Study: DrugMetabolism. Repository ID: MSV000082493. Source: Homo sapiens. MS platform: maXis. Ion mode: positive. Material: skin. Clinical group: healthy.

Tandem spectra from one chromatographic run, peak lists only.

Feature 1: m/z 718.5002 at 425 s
99.075(0.288), 101.091(0.211), 117.087(0.398), 214.155(0.384), 233.174(0.253), 267.180(0.228), 283.262(1.000), 284.264(0.199), 438.286(0.245), 496.332(0.252)

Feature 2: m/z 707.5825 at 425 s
99.076(0.106), 108.082(0.170), 115.072(0.125), 117.088(0.505), 166.125(0.152), 175.131(0.378), 233.176(0.230), 283.262(0.281), 284.267(0.145), 707.582(1.000)

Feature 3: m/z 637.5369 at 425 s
85.098(0.017), 117.090(0.048), 177.097(0.017), 186.123(0.018), 233.164(0.027), 309.271(0.020), 325.203(0.022), 634.413(0.020), 635.514(0.068), 637.538(1.000)

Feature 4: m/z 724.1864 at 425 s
117.087(0.217), 186.121(0.116), 233.173(0.207), 261.133(0.118), 283.265(1.000), 284.265(0.443), 309.282(0.153), 663.453(0.178), 720.640(0.351), 721.639(0.352)

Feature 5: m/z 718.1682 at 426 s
117.086(0.305), 175.130(0.242), 186.121(0.266), 233.175(0.227), 247.830(0.268), 267.179(0.241), 283.264(1.000), 438.285(0.249), 467.313(0.257), 496.329(0.190)

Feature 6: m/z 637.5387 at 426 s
117.085(0.017), 175.130(0.026), 253.851(0.019), 283.263(0.017), 337.102(0.027), 363.147(0.017), 470.762(0.015), 499.372(0.014), 635.516(0.072), 637.537(1.000)

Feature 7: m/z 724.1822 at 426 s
99.077(0.121), 117.086(0.182), 137.104(0.157), 283.263(1.000), 284.267(0.329), 309.283(0.255), 663.445(0.141), 720.634(0.229), 721.638(0.249), 724.180(0.142)

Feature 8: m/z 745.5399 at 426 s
115.108(0.126), 117.091(0.129), 173.151(0.250), 185.131(0.121), 214.152(0.172), 231.195(0.144), 283.262(0.649), 284.263(0.124), 309.280(1.000), 310.287(0.217)

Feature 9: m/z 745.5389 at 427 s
117.087(0.213), 173.152(0.595), 185.135(0.351), 214.151(0.415), 231.193(0.193), 233.175(0.185), 243.176(0.236), 283.264(0.983), 309.278(1.000), 310.281(0.199)

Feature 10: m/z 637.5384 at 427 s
121.098(0.009), 144.961(0.010), 209.151(0.010), 233.174(0.010), 309.277(0.018), 337.099(0.019), 373.046(0.011), 381.268(0.011), 635.514(0.037), 637.537(1.000)

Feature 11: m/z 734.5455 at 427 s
108.080(0.233), 115.107(0.326), 117.088(0.805), 137.101(0.179), 166.125(0.194), 173.151(0.291), 175.131(1.000), 233.177(0.310), 309.275(0.396), 310.281(0.372)

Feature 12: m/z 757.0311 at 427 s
101.093(0.033), 272.195(0.038), 283.263(0.044), 752.606(0.059), 753.611(0.573), 754.060(0.075), 754.554(0.096), 754.616(0.153), 755.052(0.049), 757.032(1.000)

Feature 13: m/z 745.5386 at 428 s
115.108(0.583), 117.087(0.265), 173.152(0.666), 175.129(0.195), 185.132(0.339), 214.156(0.610), 243.179(0.213), 272.197(0.209), 283.265(0.420), 309.280(1.000)

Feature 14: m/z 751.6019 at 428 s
115.108(0.008), 173.153(0.020), 214.152(0.012), 283.265(0.040), 284.265(0.021), 309.277(0.017), 310.287(0.008), 311.278(0.007), 747.661(0.015), 751.605(1.000)

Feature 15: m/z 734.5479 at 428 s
115.108(0.334), 117.087(1.000), 137.105(0.317), 173.152(0.777), 175.132(0.562), 233.175(0.409), 291.218(0.302), 309.279(0.287), 310.282(0.512), 731.156(0.289)

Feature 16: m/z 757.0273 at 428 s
115.111(0.036), 175.127(0.027), 214.152(0.026), 301.217(0.027), 752.601(0.058), 753.611(0.347), 754.054(0.084), 754.558(0.148), 755.048(0.038), 757.029(1.000)

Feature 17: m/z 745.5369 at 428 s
115.109(0.677), 117.088(0.319), 173.152(1.000), 185.132(0.296), 214.155(0.903), 231.195(0.473), 233.174(0.345), 243.175(0.488), 272.197(0.430), 309.280(0.845)

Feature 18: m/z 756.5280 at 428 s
115.110(0.025), 173.152(0.037), 214.154(0.049), 243.173(0.024), 752.608(0.547), 753.613(0.275), 754.053(0.143), 754.557(0.115), 754.613(0.060), 756.530(1.000)

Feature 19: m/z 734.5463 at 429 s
108.083(0.131), 115.107(0.414), 117.087(1.000), 173.151(0.599), 175.131(0.407), 233.173(0.193), 291.215(0.120), 309.277(0.163), 310.282(0.180), 447.299(0.107)

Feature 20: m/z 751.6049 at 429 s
173.151(0.017), 174.157(0.012), 214.150(0.016), 231.196(0.012), 269.718(0.015), 283.262(0.023), 284.267(0.012), 309.276(0.018), 310.279(0.016), 751.605(1.000)

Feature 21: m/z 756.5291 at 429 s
173.153(0.037), 185.136(0.023), 214.154(0.034), 243.178(0.030), 272.201(0.028), 752.611(0.403), 753.611(0.212), 754.046(0.108), 754.553(0.109), 756.528(1.000)

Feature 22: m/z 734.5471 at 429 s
101.092(0.192), 115.108(0.837), 117.087(1.000), 137.104(0.141), 173.151(0.796), 174.152(0.174), 175.132(0.697), 233.176(0.417), 291.215(0.212), 310.282(0.160)

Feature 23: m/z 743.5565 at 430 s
81.025(0.283), 115.108(0.435), 117.088(0.359), 173.153(0.789), 185.133(0.396), 214.155(1.000), 231.197(0.192), 233.178(0.277), 243.175(0.512), 309.279(0.523)

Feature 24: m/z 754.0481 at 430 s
751.606(1.000), 754.055(0.058)

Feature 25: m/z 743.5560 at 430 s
81.025(0.342), 115.108(0.683), 173.152(0.870), 185.132(0.520), 214.153(1.000), 231.195(0.350), 233.171(0.279), 243.174(0.659), 272.197(0.399), 309.279(0.523)

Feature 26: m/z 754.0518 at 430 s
751.606(1.000), 754.043(0.064)

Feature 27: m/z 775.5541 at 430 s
101.093(0.093), 115.108(0.202), 173.153(0.336), 214.154(0.200), 215.153(0.096), 231.194(0.110), 243.177(0.156), 309.280(1.000), 310.280(0.190), 771.614(0.073)

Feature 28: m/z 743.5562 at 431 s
81.026(0.296), 115.108(0.714), 117.087(0.304), 173.151(1.000), 185.133(0.598), 214.154(0.883), 231.193(0.290), 243.176(0.602), 272.196(0.305), 309.281(0.384)

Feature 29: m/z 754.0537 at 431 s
751.606(1.000), 754.050(0.088)

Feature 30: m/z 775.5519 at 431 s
115.107(0.176), 173.153(0.354), 174.155(0.100), 175.131(0.130), 243.174(0.160), 272.200(0.108), 301.221(0.128), 309.278(1.000), 310.283(0.165), 771.619(0.117)

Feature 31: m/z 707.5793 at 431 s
99.076(0.138), 108.082(0.244), 115.071(0.155), 117.087(0.518), 137.104(0.207), 166.126(0.147), 175.131(0.415), 233.175(0.255), 283.263(0.137), 707.580(1.000)

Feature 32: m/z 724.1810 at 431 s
99.077(0.232), 108.081(0.239), 117.087(0.544), 175.128(0.432), 193.772(0.223), 233.173(0.342), 283.264(1.000), 284.266(0.248), 720.632(0.277), 721.639(0.338)

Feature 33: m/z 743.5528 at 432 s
81.027(0.340), 115.107(0.723), 117.087(0.467), 173.152(0.968), 185.133(0.729), 214.155(1.000), 231.194(0.424), 243.175(0.641), 272.197(0.339), 309.278(0.343)

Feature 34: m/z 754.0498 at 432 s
751.606(1.000), 754.053(0.085)

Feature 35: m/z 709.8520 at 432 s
99.076(0.120), 108.081(0.170), 117.086(0.216), 137.103(0.152), 157.118(0.094), 166.127(0.191), 175.130(0.205), 195.148(0.106), 233.174(0.116), 707.579(1.000)

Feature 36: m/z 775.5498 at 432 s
115.107(0.349), 173.151(0.433), 214.154(0.263), 231.199(0.158), 243.175(0.197), 272.191(0.204), 283.268(0.164), 309.278(1.000), 310.282(0.161), 771.620(0.256)

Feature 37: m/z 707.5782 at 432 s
108.082(0.276), 115.072(0.185), 117.087(0.510), 137.104(0.183), 157.120(0.126), 166.126(0.168), 175.131(0.463), 233.174(0.249), 283.262(0.139), 707.580(1.000)

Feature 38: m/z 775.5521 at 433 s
115.109(0.586), 173.153(1.000), 175.130(0.171), 185.133(0.189), 214.153(0.209), 231.198(0.254), 233.178(0.163), 243.176(0.298), 272.197(0.333), 309.281(0.770)

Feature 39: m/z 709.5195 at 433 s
108.082(0.198), 117.087(0.199), 137.103(0.159), 157.119(0.113), 166.126(0.160), 175.131(0.197), 186.123(0.111), 215.146(0.113), 233.174(0.183), 707.580(1.000)

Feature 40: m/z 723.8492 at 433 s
99.077(0.284), 108.081(0.255), 115.072(0.212), 117.087(0.350), 175.132(0.322), 233.174(0.235), 283.263(1.000), 284.265(0.322), 720.637(0.209), 721.643(0.278)

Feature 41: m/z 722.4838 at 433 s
99.075(0.107), 117.088(0.286), 175.131(0.236), 233.175(0.173), 283.262(1.000), 284.268(0.160), 409.264(0.109), 438.289(0.179), 496.334(0.139), 720.634(0.233)

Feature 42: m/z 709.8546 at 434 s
99.076(0.123), 108.081(0.199), 117.087(0.281), 137.104(0.160), 166.126(0.219), 175.131(0.227), 195.148(0.134), 215.148(0.147), 233.174(0.191), 707.580(1.000)

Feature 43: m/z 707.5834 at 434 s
99.076(0.105), 108.082(0.317), 115.071(0.133), 117.087(0.440), 137.104(0.152), 166.127(0.189), 175.131(0.429), 195.148(0.138), 233.175(0.235), 707.581(1.000)

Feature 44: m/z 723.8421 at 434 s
117.088(0.427), 175.132(0.574), 193.770(0.382), 232.113(0.334), 233.172(0.336), 283.264(1.000), 284.266(0.439), 386.227(0.296), 663.458(0.299), 720.638(0.320)

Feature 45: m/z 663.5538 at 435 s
189.162(0.036), 255.231(0.050), 280.264(0.043), 283.261(0.370), 284.267(0.270), 310.283(0.044), 551.326(0.058), 660.592(0.043), 661.534(0.102), 663.557(1.000)

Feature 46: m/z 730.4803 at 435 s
115.110(0.329), 117.087(0.696), 175.129(0.621), 233.173(0.428), 309.278(1.000), 726.503(0.672), 726.593(0.974), 726.832(0.376), 727.595(0.799), 730.480(0.263)

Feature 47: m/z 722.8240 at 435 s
99.076(0.205), 117.087(0.336), 157.121(0.180), 175.132(0.324), 233.177(0.255), 283.263(1.000), 284.270(0.242), 438.285(0.188), 467.808(0.146), 720.633(0.250)

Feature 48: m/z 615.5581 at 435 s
217.105(0.041), 283.264(1.000), 284.269(0.166)

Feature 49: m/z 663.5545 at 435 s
133.083(0.032), 166.128(0.019), 280.274(0.021), 283.263(0.205), 284.266(0.165), 365.140(0.022), 495.263(0.034), 607.395(0.061), 661.532(0.071), 663.555(1.000)

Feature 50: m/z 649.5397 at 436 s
309.289(0.037), 337.105(0.878), 337.148(0.051), 338.103(0.133), 647.441(0.036), 647.762(0.036), 649.537(1.000)

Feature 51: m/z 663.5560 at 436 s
137.103(0.013), 283.263(0.178), 284.266(0.143), 285.274(0.026), 286.272(0.012), 426.390(0.012), 454.424(0.012), 607.396(0.020), 661.550(0.024), 663.554(1.000)

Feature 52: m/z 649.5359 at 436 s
337.105(1.000), 338.110(0.246), 647.446(0.047), 647.763(0.041), 649.537(0.963)

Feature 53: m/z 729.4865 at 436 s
117.087(0.072), 309.278(0.178), 725.497(0.231), 725.591(0.206), 725.829(1.000), 726.167(0.860), 726.498(0.409), 726.596(0.325), 727.601(0.095), 729.478(0.071)

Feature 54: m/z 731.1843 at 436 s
115.071(0.199), 117.087(0.435), 166.124(0.239), 173.150(0.216), 175.130(0.246), 233.175(0.315), 309.280(1.000), 310.285(0.261), 727.595(0.200), 729.479(0.538)

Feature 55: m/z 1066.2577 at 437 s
117.086(0.704), 186.124(0.608), 215.144(1.000), 233.173(0.515), 244.165(0.507), 273.185(0.769), 302.208(0.772), 331.227(0.570), 737.501(0.708), 853.582(0.520)

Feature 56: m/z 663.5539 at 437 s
271.267(0.019), 283.263(0.243), 284.266(0.158), 285.266(0.034), 310.284(0.015), 423.360(0.016), 495.267(0.022), 608.392(0.017), 661.545(0.063), 663.554(1.000)

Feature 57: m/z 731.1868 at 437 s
108.084(0.158), 115.110(0.199), 117.087(0.469), 175.130(0.181), 233.175(0.341), 309.280(1.000), 310.283(0.216), 679.459(0.238), 727.597(0.157), 729.479(0.318)

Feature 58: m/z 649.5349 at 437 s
175.131(0.063), 291.215(0.045), 293.202(0.057), 337.106(1.000), 338.110(0.201), 646.593(0.042), 647.439(0.042), 649.539(0.829)

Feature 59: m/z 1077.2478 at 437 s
563.380(0.021), 679.461(0.020), 737.506(0.023), 795.547(0.024), 853.597(0.024), 911.629(0.020), 1074.273(0.076), 1074.773(0.100), 1075.267(0.073), 1077.250(1.000)

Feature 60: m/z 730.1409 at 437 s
115.071(0.172), 117.086(0.271), 175.130(0.244), 309.280(0.609), 726.163(0.698), 726.500(1.000), 726.596(0.447), 726.838(0.527), 727.165(0.143), 727.594(0.253)

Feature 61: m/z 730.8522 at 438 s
99.078(0.236), 115.109(0.197), 117.088(0.522), 166.127(0.221), 175.131(0.656), 233.173(0.353), 244.166(0.227), 291.217(0.191), 309.279(1.000), 679.473(0.202)

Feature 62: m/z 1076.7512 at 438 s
117.090(0.020), 233.178(0.030), 737.501(0.031), 795.543(0.023), 911.630(0.040), 912.636(0.019), 969.674(0.029), 1074.280(0.069), 1074.775(0.154), 1076.749(1.000)

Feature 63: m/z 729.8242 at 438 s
117.088(0.129), 309.277(0.312), 310.281(0.092), 679.461(0.083), 725.485(0.081), 725.830(0.655), 726.165(1.000), 726.500(0.683), 726.597(0.239), 726.835(0.278)

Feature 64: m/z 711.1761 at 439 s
99.076(0.226), 108.082(0.268), 117.087(0.429), 137.105(0.249), 166.126(0.284), 175.131(0.383), 215.148(0.227), 233.174(0.278), 707.581(1.000), 708.583(0.886)

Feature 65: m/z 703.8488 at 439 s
99.077(0.266), 108.081(0.483), 115.071(0.345), 117.087(1.000), 137.103(0.440), 157.120(0.234), 166.126(0.240), 175.130(0.737), 233.172(0.521), 309.282(0.222)

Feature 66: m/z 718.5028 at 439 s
117.088(0.779), 247.829(0.790), 283.264(0.723), 389.256(0.690), 409.268(0.774), 438.291(0.810), 447.293(0.582), 467.308(1.000), 496.329(0.885), 525.350(0.621)

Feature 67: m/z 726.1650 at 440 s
108.082(0.100), 117.087(0.230), 166.125(0.093), 175.133(0.179), 233.176(0.172), 309.281(0.088), 723.843(0.144), 724.178(0.085), 724.513(0.090), 726.163(1.000)

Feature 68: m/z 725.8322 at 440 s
99.076(0.043), 117.088(0.143), 137.104(0.043), 175.132(0.107), 233.174(0.060), 291.218(0.036), 309.279(0.064), 723.847(0.050), 724.182(0.060), 725.830(1.000)

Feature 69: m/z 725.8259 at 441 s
87.039(0.040), 99.077(0.042), 108.081(0.038), 115.071(0.037), 117.087(0.125), 166.125(0.046), 175.130(0.104), 233.174(0.068), 724.172(0.074), 725.831(1.000)

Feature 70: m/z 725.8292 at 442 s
99.075(0.040), 108.082(0.044), 115.072(0.036), 117.087(0.106), 175.132(0.105), 233.174(0.047), 291.216(0.035), 723.844(0.060), 724.172(0.050), 725.831(1.000)

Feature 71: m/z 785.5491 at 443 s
117.087(0.028), 166.123(0.023), 214.155(0.020), 309.273(0.039), 725.505(0.029), 726.174(0.041), 726.507(0.054), 783.080(0.031), 783.626(0.180), 785.550(1.000)

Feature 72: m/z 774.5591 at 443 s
115.108(0.354), 117.085(0.246), 173.152(1.000), 185.132(0.779), 214.154(0.856), 231.197(0.260), 233.176(0.356), 243.174(0.989), 272.199(0.332), 301.221(0.309)

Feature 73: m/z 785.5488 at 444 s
115.110(0.042), 117.090(0.044), 175.131(0.033), 725.493(0.042), 725.837(0.084), 726.170(0.047), 783.070(0.069), 783.580(0.105), 783.631(0.203), 785.548(1.000)

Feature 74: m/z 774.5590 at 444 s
81.026(0.344), 101.094(0.357), 115.108(0.677), 117.086(0.313), 173.151(1.000), 175.129(0.349), 214.156(0.747), 243.176(0.556), 272.195(0.388), 301.217(0.313)

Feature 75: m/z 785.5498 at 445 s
117.088(0.037), 173.151(0.023), 725.502(0.047), 725.829(0.055), 726.161(0.035), 726.505(0.025), 783.076(0.069), 783.577(0.062), 783.631(0.109), 785.549(1.000)

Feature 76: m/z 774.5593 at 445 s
115.107(0.785), 117.084(0.350), 173.154(1.000), 185.136(0.213), 214.156(0.802), 231.191(0.178), 233.176(0.289), 243.176(0.606), 272.201(0.283), 429.276(0.150)

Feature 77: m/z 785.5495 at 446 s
117.088(0.026), 175.127(0.019), 214.157(0.021), 725.492(0.023), 725.839(0.072), 726.163(0.047), 783.077(0.055), 783.574(0.061), 783.634(0.078), 785.550(1.000)

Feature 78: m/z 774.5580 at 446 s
115.108(0.870), 117.086(0.584), 173.152(1.000), 174.156(0.245), 185.130(0.466), 214.151(0.630), 231.194(0.522), 243.174(0.895), 272.199(0.702), 347.278(0.273)

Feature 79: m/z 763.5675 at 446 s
115.108(1.000), 116.073(0.173), 117.087(0.648), 173.151(0.589), 175.132(0.701), 231.196(0.267), 233.174(0.346), 291.218(0.252), 349.255(0.214), 407.301(0.276)

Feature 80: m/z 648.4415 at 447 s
337.104(1.000), 338.108(0.108), 648.446(0.473)

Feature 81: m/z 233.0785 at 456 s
84.955(0.130), 105.029(0.346), 149.934(0.081), 161.027(0.089), 162.966(0.097), 179.921(0.078), 209.065(0.141), 218.071(0.146), 225.886(0.078), 233.078(1.000)

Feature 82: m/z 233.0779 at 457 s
105.034(0.220), 156.007(0.121), 160.990(0.099), 168.926(0.226), 171.062(0.099), 188.924(0.111), 192.951(0.118), 192.980(0.142), 199.931(0.084), 233.079(1.000)
